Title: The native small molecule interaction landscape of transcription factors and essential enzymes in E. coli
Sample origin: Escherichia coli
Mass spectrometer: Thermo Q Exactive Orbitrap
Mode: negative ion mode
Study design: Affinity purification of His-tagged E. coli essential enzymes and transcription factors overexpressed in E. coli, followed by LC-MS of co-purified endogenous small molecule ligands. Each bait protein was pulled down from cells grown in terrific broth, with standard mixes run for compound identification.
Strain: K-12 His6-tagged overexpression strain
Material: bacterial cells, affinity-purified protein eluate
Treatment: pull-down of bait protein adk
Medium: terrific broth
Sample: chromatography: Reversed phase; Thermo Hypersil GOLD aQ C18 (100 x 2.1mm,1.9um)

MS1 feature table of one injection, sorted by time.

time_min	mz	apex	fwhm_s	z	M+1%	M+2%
7.85	226.072	4.9e4	20	-	-	-
7.85	151.987	4.4e4	17	-	-	-
7.87	240.058	6.9e4	10	-	-	-
7.87	399.202	5.0e4	59	-	-	-
7.87	162.055	5.0e4	334	-	-	-
7.87	383.171	3.4e4	11	-	-	-
7.89	297.046	1.2e5	7	-	-	-
7.89	314.077	1.1e5	6	-	-	-
7.89	219.087	6.0e4	152	-	-	-
7.89	189.076	5.1e4	109	-	-	-
7.89	309.170	4.5e4	15	-	-	-
7.97	163.112	1.0e5	12	-	-	-
7.97	317.037	8.5e4	31	-	-	-
7.97	355.285	5.1e4	7	-	-	-
7.97	211.060	4.3e4	7	-	-	-
7.99	389.076	7.5e4	29	-	-	-
7.99	355.140	4.5e4	7	-	-	-
8.03	117.018	1.6e5	480	-	-	-
8.05	481.426	1.0e5	8	-	-	-
8.05	125.898	9.7e4	17	-	-	-
8.07	369.300	1.1e5	10	-	-	-
8.07	271.154	5.3e4	30	-	-	-
8.07	319.140	5.2e4	10	-	-	-
8.07	155.946	4.2e4	12	-	-	-
8.07	180.065	3.7e4	10	-	-	-
8.09	130.086	4.5e4	13	-	-	-
8.09	123.080	4.4e4	10	-	-	-
8.09	375.166	4.1e4	12	-	-	-
8.11	232.924	6.5e4	18	-	-	-
8.11	209.081	4.0e4	16	-	-	-
8.11	363.202	3.6e4	10	-	-	-
8.13	551.467	7.9e4	6	-	-	-
8.13	475.178	5.8e4	46	-	-	-
8.13	167.033	4.3e4	17	-	-	-
8.15	235.170	1.2e5	52	-	-	-
8.15	220.146	7.9e4	94	-	-	-
8.15	231.050	4.8e4	6	-	-	-
8.17	383.316	8.5e4	11	-	-	-
8.17	299.258	3.9e4	16	-	-	-
8.21	348.275	5.5e4	5	-	-	-
8.21	274.137	4.8e4	17	-	-	-
8.23	421.281	1.0e5	41	-	-	-
8.23	373.045	8.2e4	29	-	-	-
8.25	241.180	4.7e4	35	-	-	-
8.25	138.018	4.4e4	8	-	-	-
8.29	275.204	7.8e4	24	-	-	-
8.29	265.262	7.1e4	7	-	-	-
8.29	361.186	6.8e4	34	-	-	-
8.29	247.082	5.9e4	84	-	-	-
8.29	261.098	5.8e4	61	-	-	-
8.29	461.258	5.6e4	21	-	-	-
8.29	196.061	5.3e4	36	-	-	-
8.31	125.899	9.5e4	15	-	-	-
8.31	237.113	7.2e4	20	-	-	-
8.31	450.223	6.2e4	17	-	-	-
8.31	341.233	6.1e4	12	-	-	-
8.31	349.186	6.0e4	63	-	-	-
8.31	525.218	5.9e4	17	-	-	-
8.31	245.030	4.9e4	11	-	-	-
8.31	154.050	4.8e4	45	-	-	-
8.33	166.039	1.8e5	7	-	-	-
8.33	557.369	1.5e5	5	-	-	-
8.33	177.040	1.4e5	5	-	-	-
8.33	325.293	6.4e4	13	-	-	-
8.33	293.124	5.5e4	9	-	-	-
8.35	523.472	1.5e5	7	-	-	-
8.35	341.251	1.1e5	27	-	-	-
8.35	371.207	8.3e4	33	-	-	-
8.35	311.223	7.0e4	67	-	-	-
8.35	386.263	6.3e4	13	-	-	-
8.37	289.220	9.2e4	20	-	-	-
8.37	415.197	8.3e4	8	-	-	-
8.37	144.054	5.8e4	15	-	-	-
8.37	355.140	5.7e4	19	-	-	-
8.37	281.103	4.9e4	8	-	-	-
8.39	1205.732	1.4e5	5	-	-	-
8.41	339.181	8.7e4	25	-	-	-
8.41	242.111	6.5e4	16	-	-	-
8.43	343.303	1.4e5	30	-	-	-
8.43	359.298	1.1e5	40	-	-	-
8.43	332.287	1.1e5	32	-	-	-
8.43	297.170	8.0e4	27	-	-	-
8.43	191.107	7.5e4	8	-	-	-
8.43	341.288	7.4e4	25	-	-	-
8.43	325.165	7.2e4	34	-	-	-
8.45	325.256	7.9e4	33	-	-	-
8.45	339.145	6.9e4	34	-	-	-
8.45	383.171	6.0e4	21	-	-	-
8.45	389.181	6.0e4	40	-	-	-
8.47	867.538	1.7e5	5	-	-	-
8.47	955.591	1.6e5	5	-	-	-
8.47	999.617	1.5e5	5	-	-	-
8.47	1043.643	1.4e5	5	-	-	-
8.47	355.339	1.1e5	20	-	-	-
8.51	659.401	1.6e5	5	-	-	-
8.51	151.075	8.3e4	84	-	-	-
8.51	138.055	6.2e4	11	-	-	-
8.52	327.236	1.6e5	45	-	-	-
8.52	155.001	1.3e5	63	-	-	-
8.52	141.091	7.9e4	49	-	-	-
